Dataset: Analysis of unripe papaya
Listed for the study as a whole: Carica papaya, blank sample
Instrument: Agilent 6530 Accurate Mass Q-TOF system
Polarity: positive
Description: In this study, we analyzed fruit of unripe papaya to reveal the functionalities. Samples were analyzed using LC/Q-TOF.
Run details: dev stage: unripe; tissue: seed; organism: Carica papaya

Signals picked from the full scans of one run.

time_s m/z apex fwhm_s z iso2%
2402 446.407 1.9e3 11 - -
2402 244.187 1.2e3 19 - -
2402 663.459 1.3e3 9 - -
2403 465.330 2.8e3 15 - -
2403 230.244 1.5e3 22 - -
2404 130.049 1.5e3 7 - -
2404 139.110 1.3e3 9 - -
2404 484.379 1.3e3 4 - -
2405 372.315 2.5e3 8 1 -
2406 663.454 1.2e3 3 - -
2407 471.408 1.8e3 7 - -
2407 628.371 1.7e3 8 - -
2407 450.356 1.3e3 9 - -
2408 446.402 1.4e3 2 - -
2409 452.326 1.3e3 1 - -
2410 488.391 2.1e3 8 - -
2411 671.465 1.2e3 6 - -
2413 280.160 2.1e3 9 1 -
2414 261.145 3.4e3 9 1 -
2414 121.031 1.3e3 9 - -
2414 312.357 1.4e3 8 - -
2414 394.288 1.9e3 5 - -
2414 430.240 1.8e3 9 - -
2415 57.070 1.4e3 7 - -
2415 436.339 2.2e3 9 1 -
2415 671.469 1.6e3 9 - -
2415 71.085 3.4e3 9 - -
2415 429.377 1.9e3 3 - -
2415 488.389 1.8e3 5 - -
2415 435.320 1.2e3 15 - -
2416 413.263 3.0e3 9 - -
2416 670.465 2.8e3 13 - -
2416 155.150 1.5e3 5 - -
2416 312.360 1.3e3 4 - -
2417 628.368 1.5e3 3 - -
2417 423.327 1.8e3 6 - -
2417 371.313 1.7e3 21 - -
2419 59.060 3.1e3 72 - -
2420 436.341 1.9e3 2 - -
2420 684.561 1.5e3 7 - -
2420 429.378 1.4e3 6 - -
2421 155.148 1.3e3 5 - -
2421 712.597 1.3e3 11 - -
2422 450.343 1.7e3 9 - -
2423 653.531 1.3e3 9 - -
2425 684.567 1.3e3 6 1 -
2426 226.177 1.6e3 38 - -
2426 925.262 1.4e3 17 - -
2427 458.414 2.1e3 18 - -
2427 698.584 1.7e3 47 - -
2427 926.260 1.2e3 20 - -
2428 1000.276 1.2e3 7 - -
2428 398.229 2.4e3 59 - -
2428 924.261 1.4e3 17 - -
2429 312.358 1.6e3 13 - -
2429 685.197 1.2e3 28 - -
2431 486.426 1.3e3 5 - -
2431 925.256 1.2e3 2 - -
2432 193.142 1.2e3 22 - -
2433 758.213 1.6e3 27 - -
2433 450.350 1.2e3 3 - -
2433 172.094 1.7e3 2 - -
2434 712.596 1.5e3 8 - -
2434 445.403 1.5e3 11 - -
2435 628.370 1.6e3 38 - -
2435 117.091 1.2e3 8 - -
2436 726.612 1.5e3 8 1 -
2437 712.604 1.3e3 2 - -
2437 405.297 1.2e3 9 - -
2437 452.320 1.2e3 4 - -
2438 488.390 2.5e3 46 - -
2438 664.455 1.3e3 4 - -
2439 450.352 1.5e3 2 - -
2439 244.189 1.5e3 29 - -
2440 740.630 1.8e3 33 - -
2440 130.050 1.4e3 10 - -
2441 712.597 1.2e3 5 - -
2441 485.428 2.2e3 6 - -
2441 684.567 1.4e3 21 - -
2442 712.591 1.2e3 2 - -
2443 664.452 1.6e3 3 - -
2443 340.389 1.7e3 10 - -
2444 124.085 1.2e3 5 - -
2444 1194.805 2.8e3 24 - -
2446 530.442 1.8e3 2 - -
2446 705.205 1.2e3 6 1 37
2447 704.206 2.5e3 9 - -
2447 712.601 1.3e3 3 - -
2447 1196.812 1.2e3 19 - -
2447 703.206 3.1e3 8 - -
2447 569.455 3.2e3 24 1 -
2447 1195.807 2.4e3 22 - -
2447 537.352 1.5e3 4 1 -
2448 712.592 1.2e3 2 - -
2450 355.282 1.4e3 4 - -
2450 340.394 1.4e3 1 - -
2451 420.315 2.6e3 47 - -
2451 393.288 1.7e3 9 - -
2451 391.435 1.3e3 5 - -
2452 405.299 1.4e3 20 - -
2452 518.426 2.0e3 12 - -
2452 340.389 1.5e3 12 - -
2452 531.439 1.4e3 14 1 -
2452 672.509 1.2e3 4 - -
2453 557.446 1.3e3 7 - -
2454 537.529 2.1e3 33 - -
2454 672.506 1.2e3 12 - -
2454 537.352 2.0e3 10 - -
2455 558.455 1.2e3 2 - -
2455 557.447 1.2e3 9 - -
2455 391.436 1.3e3 3 - -
2455 327.251 1.3e3 8 - -
2456 355.280 2.1e3 5 - -
2456 698.574 1.4e3 3 - -
2456 763.515 1.4e3 9 - -
2457 530.438 3.5e3 17 - -
2458 581.379 1.4e3 10 - -
2458 712.599 1.2e3 9 - -
2458 355.283 1.3e3 4 - -
2459 130.049 1.5e3 10 - -
2459 485.425 1.9e3 21 - -
2460 112.086 1.9e3 59 - -
2460 448.347 1.9e3 17 - -
2460 740.630 1.6e3 17 - -
2460 628.373 1.4e3 9 - -
2460 193.142 1.2e3 6 - -
2461 665.451 1.5e3 2 - -
2461 518.423 1.3e3 1 - -
2462 428.373 1.5e3 2 - -
2462 727.614 1.3e3 5 - -
2462 130.050 1.4e3 10 - -
2462 230.244 1.6e3 5 - -
2462 764.520 1.3e3 14 - -
2463 226.177 1.2e3 1 - -
2463 763.515 2.0e3 19 - -
2464 155.137 1.2e3 2 - -
2464 226.178 1.3e3 20 - -
2464 405.298 1.3e3 14 - -
2465 1018.730 1.3e3 25 - -
2465 244.189 1.2e3 10 - -
2465 172.096 2.1e3 21 - -
2465 369.419 1.5e3 2 - -
2465 712.599 1.4e3 3 - -
2466 545.455 2.1e3 23 - -
2467 228.194 2.5e3 60 - -
2467 172.099 1.8e3 3 - -
2467 444.394 1.8e3 14 - -
2468 760.573 1.2e3 7 - -
2468 722.504 3.7e3 31 - -
2468 665.457 2.1e3 15 - -
2469 193.143 1.3e3 4 - -
2470 726.614 1.2e3 11 - -
2470 172.094 2.0e3 4 - -
2470 340.382 1.4e3 2 - -
2470 680.477 1.4e3 11 - -
2471 239.129 2.9e3 3 - -
2471 158.080 1.2e3 6 - -
2471 675.669 1.4e3 8 1 -
2471 130.156 1.3e3 2 - -
2472 458.413 1.3e3 16 - -
2473 369.421 1.2e3 2 - -
2473 193.142 1.2e3 8 - -
2474 665.455 1.8e3 18 - -
2474 244.188 1.4e3 16 - -
2475 787.600 1.4e3 4 - -
2476 449.335 1.8e3 12 - -
2476 680.477 1.2e3 7 - -
2477 124.084 1.3e3 1 - -
2477 708.500 1.5e3 14 1 -
2479 458.415 1.6e3 18 - -
2479 158.080 1.2e3 6 - -
2479 628.372 1.3e3 13 - -
2480 678.466 1.8e3 18 - -
2480 422.323 1.6e3 15 - -
2480 786.594 3.5e3 21 1 -
2481 279.159 1.6e3 6 - -
2481 707.492 1.3e3 4 - -
2481 760.577 2.5e3 21 - -
2481 707.490 1.7e3 15 - -
2483 761.579 1.5e3 19 - -
2483 398.229 1.6e3 21 - -
2483 650.434 1.5e3 13 1 -
2483 488.390 1.2e3 4 - -
2484 112.086 1.7e3 12 - -
2484 708.497 1.5e3 10 - -
2484 155.135 1.4e3 3 - -
2484 261.108 1.6e3 7 - -
2486 172.096 2.0e3 19 - -
2486 130.049 1.9e3 20 - -
2486 761.571 1.3e3 6 - -
2486 696.493 1.2e3 6 - -
2486 114.090 1.4e3 49 - -
2487 450.351 1.3e3 15 - -
2487 279.157 1.5e3 2 - -
2487 339.342 1.3e3 4 - -
2489 449.339 1.4e3 12 - -
2490 124.085 1.3e3 67 - -
2491 270.170 1.4e3 6 - -
2491 420.319 1.3e3 6 - -
2491 664.459 3.1e3 5 - -
